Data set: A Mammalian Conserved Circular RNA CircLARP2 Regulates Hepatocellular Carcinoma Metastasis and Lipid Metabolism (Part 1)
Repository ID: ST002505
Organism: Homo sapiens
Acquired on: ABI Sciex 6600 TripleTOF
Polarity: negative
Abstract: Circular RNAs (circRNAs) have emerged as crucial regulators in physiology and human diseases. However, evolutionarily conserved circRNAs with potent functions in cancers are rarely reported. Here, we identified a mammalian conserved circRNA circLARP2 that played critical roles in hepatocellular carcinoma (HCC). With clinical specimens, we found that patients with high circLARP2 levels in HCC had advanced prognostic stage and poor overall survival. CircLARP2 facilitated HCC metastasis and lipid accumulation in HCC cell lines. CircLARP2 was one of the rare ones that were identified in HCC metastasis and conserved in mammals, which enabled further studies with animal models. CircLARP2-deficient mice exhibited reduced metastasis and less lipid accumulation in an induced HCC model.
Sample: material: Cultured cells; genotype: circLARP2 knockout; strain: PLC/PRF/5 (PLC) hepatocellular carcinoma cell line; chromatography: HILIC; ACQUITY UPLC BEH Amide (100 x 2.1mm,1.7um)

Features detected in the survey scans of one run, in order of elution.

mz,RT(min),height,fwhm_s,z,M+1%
213.0560,0.48,1.1e5,4,-,-
305.0830,0.54,1.6e5,5,-,-
209.8338,0.77,1.1e6,4,-,-
265.8516,0.77,4.0e5,3,-,-
215.8686,0.77,3.2e5,5,-,-
231.9319,0.77,3.0e5,4,-,-
267.8487,0.77,2.5e5,3,-,-
217.8658,0.77,2.0e5,3,-,-
201.8020,0.79,1.2e6,4,-,-
401.0789,0.79,5.2e5,5,1,22
329.0312,0.79,5.0e5,5,-,-
245.0436,0.79,3.9e5,4,-,-
311.0206,0.79,1.2e5,5,-,-
357.0892,0.79,1.0e5,3,-,-
210.8424,0.80,1.2e6,4,-,-
222.0773,0.80,1.2e6,3,-,-
302.0669,0.80,9.6e5,3,-,-
208.8453,0.80,8.9e5,4,-,-
252.0882,0.80,6.4e5,3,-,-
267.0741,0.80,4.5e5,4,-,-
243.0626,0.80,1.4e5,6,-,-
288.8595,0.82,6.7e5,3,-,-
236.0791,0.82,2.5e5,7,-,-
297.9816,0.82,2.3e5,4,-,-
355.9411,0.82,2.1e5,6,-,-
332.0602,0.82,1.8e5,4,-,-
226.8166,0.82,1.4e5,3,-,-
293.0499,0.84,1.2e6,5,-,-
261.0419,0.84,1.0e6,4,-,-
228.9032,0.84,9.1e5,3,-,-
380.0834,0.84,8.9e5,4,-,-
240.9291,0.84,8.8e5,5,-,-
308.9171,0.84,8.7e5,3,-,-
240.0227,0.84,7.8e5,4,-,-
295.0654,0.84,7.1e5,5,-,-
230.9003,0.84,6.7e5,3,-,-
410.0765,0.84,6.1e5,3,-,-
227.0775,0.84,6.1e5,6,-,-
222.0306,0.84,2.6e5,4,-,-
274.9725,0.84,1.4e5,6,-,-
